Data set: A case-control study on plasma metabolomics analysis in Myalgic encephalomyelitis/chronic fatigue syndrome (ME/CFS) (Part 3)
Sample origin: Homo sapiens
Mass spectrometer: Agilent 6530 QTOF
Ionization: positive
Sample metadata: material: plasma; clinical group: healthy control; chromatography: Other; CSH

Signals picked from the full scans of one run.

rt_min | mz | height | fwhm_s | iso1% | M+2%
12.15 | 752.565 | 3.8e3 | 37 | - | -
12.15 | 1275.086 | 3.1e3 | 3 | - | -
12.15 | 1135.059 | 2.7e3 | 2 | - | -
12.15 | 275.274 | 2.7e3 | 13 | - | -
12.15 | 923.875 | 2.5e3 | 9 | - | -
12.16 | 254.241 | 4.1e3 | 7 | - | -
12.16 | 269.250 | 3.3e3 | 27 | - | -
12.16 | 766.572 | 2.5e3 | 5 | - | -
12.20 | 593.955 | 3.6e3 | 36 | - | -
12.20 | 1163.084 | 3.4e3 | 2 | 99 | -
12.21 | 338.232 | 2.8e3 | 21 | - | -
12.21 | 521.894 | 2.6e3 | 5 | - | -
12.21 | 198.180 | 2.6e3 | 13 | - | -
12.22 | 368.270 | 5.9e3 | 20 | - | -
12.22 | 778.599 | 3.3e3 | 10 | - | -
12.22 | 323.198 | 2.7e3 | 5 | - | -
12.22 | 263.264 | 2.5e3 | 4 | - | -
12.23 | 353.248 | 2.9e3 | 11 | - | -
12.24 | 524.881 | 4.5e3 | 17 | - | -
12.24 | 393.288 | 4.5e3 | 10 | - | -
12.25 | 1192.104 | 2.6e3 | 3 | - | -
12.25 | 370.341 | 2.5e3 | 3 | - | -
12.26 | 481.399 | 2.5e3 | 5 | - | -
12.27 | 1275.093 | 3.4e3 | 9 | 124 | 85
12.27 | 195.122 | 2.8e3 | 19 | - | -
12.28 | 406.253 | 2.9e3 | 6 | - | -
12.28 | 315.232 | 2.9e3 | 7 | - | -
12.28 | 436.339 | 2.4e3 | 5 | - | -
12.29 | 532.901 | 9.0e3 | 51 | - | -
12.29 | 390.277 | 2.6e3 | 5 | - | -
12.30 | 175.216 | 2.6e3 | 17 | - | -
12.30 | 473.370 | 2.5e3 | 4 | - | -
12.30 | 1101.064 | 4.3e3 | 3 | 93 | -
12.30 | 465.373 | 4.0e3 | 9 | - | -
12.30 | 254.823 | 2.6e3 | 5 | - | -
12.30 | 209.239 | 2.5e3 | 6 | - | -
12.31 | 659.633 | 1.1e4 | 3 | 47 | -
12.31 | 1072.012 | 4.0e3 | 2 | 89 | -
12.31 | 1049.958 | 3.9e3 | 2 | 81 | -
12.31 | 536.912 | 3.7e3 | 27 | - | -
12.31 | 1087.047 | 3.5e3 | 3 | - | -
12.31 | 159.029 | 2.6e3 | 17 | - | -
12.32 | 249.251 | 3.5e3 | 19 | - | -
12.32 | 160.084 | 2.5e3 | 12 | - | -
12.33 | 1391.176 | 3.4e3 | 18 | 64 | 32
12.33 | 167.153 | 2.7e3 | 7 | - | -
12.34 | 1389.171 | 4.2e3 | 18 | - | -
12.35 | 124.090 | 5.2e3 | 3 | - | -
12.35 | 578.942 | 4.1e3 | 24 | - | -
12.35 | 408.241 | 2.8e3 | 4 | - | -
12.35 | 1189.000 | 2.4e3 | 6 | 80 | -
12.35 | 1348.134 | 3.1e3 | 13 | 74 | -
12.35 | 229.108 | 2.7e3 | 8 | - | -
12.35 | 266.241 | 2.7e3 | 7 | - | -
12.36 | 315.230 | 2.8e3 | 3 | - | -
12.36 | 353.253 | 2.4e3 | 15 | - | -
12.37 | 406.250 | 3.4e3 | 5 | - | -
12.37 | 265.146 | 3.1e3 | 11 | - | -
12.37 | 146.070 | 2.8e3 | 10 | - | -
12.38 | 256.819 | 2.7e3 | 5 | - | -
12.40 | 381.283 | 6.1e3 | 39 | - | -
12.40 | 254.242 | 4.7e3 | 16 | - | -
12.40 | 754.907 | 2.8e3 | 9 | - | -
12.40 | 518.881 | 2.7e3 | 5 | - | -
12.40 | 408.248 | 2.6e3 | 8 | - | -
12.40 | 766.578 | 2.4e3 | 16 | - | -
12.40 | 464.373 | 7.6e3 | 60 | - | -
12.40 | 1390.173 | 5.2e3 | 15 | - | -
12.40 | 533.906 | 4.8e3 | 20 | 44 | -
12.40 | 435.321 | 4.7e3 | 16 | - | -
12.40 | 518.886 | 3.6e3 | 35 | - | -
12.40 | 329.247 | 2.6e3 | 14 | - | -
12.41 | 368.270 | 5.8e3 | 4 | - | -
12.41 | 186.992 | 4.5e3 | 33 | - | -
12.41 | 281.164 | 4.3e3 | 17 | - | -
12.41 | 494.411 | 2.7e3 | 10 | - | -
12.42 | 267.255 | 9.9e3 | 47 | - | -
12.43 | 778.595 | 3.6e3 | 4 | - | -
12.43 | 302.145 | 3.1e3 | 9 | - | -
12.44 | 242.224 | 7.0e3 | 53 | - | -
12.44 | 606.974 | 6.8e3 | 42 | - | -
12.44 | 269.250 | 4.7e3 | 15 | - | -
12.44 | 521.890 | 3.8e3 | 29 | - | -
12.44 | 281.264 | 2.8e3 | 8 | - | -
12.44 | 450.355 | 2.4e3 | 4 | - | -
12.45 | 924.012 | 2.8e3 | 10 | - | -
12.45 | 593.960 | 3.1e3 | 6 | - | -
12.45 | 748.040 | 2.5e3 | 44 | - | -
12.46 | 252.227 | 7.1e3 | 27 | - | -
12.46 | 533.903 | 4.0e3 | 4 | - | -
12.46 | 465.377 | 3.1e3 | 19 | - | -
12.46 | 509.866 | 2.8e3 | 15 | - | -
12.46 | 502.823 | 2.5e3 | 24 | - | -
12.47 | 393.287 | 3.4e3 | 10 | - | -
12.47 | 247.022 | 2.5e3 | 8 | - | -
12.47 | 266.243 | 2.5e3 | 7 | - | -
12.48 | 255.236 | 1.0e4 | 49 | - | -
12.48 | 778.602 | 3.2e3 | 18 | - | -
12.49 | 238.211 | 7.7e3 | 42 | - | -
12.49 | 229.105 | 3.3e3 | 5 | - | -
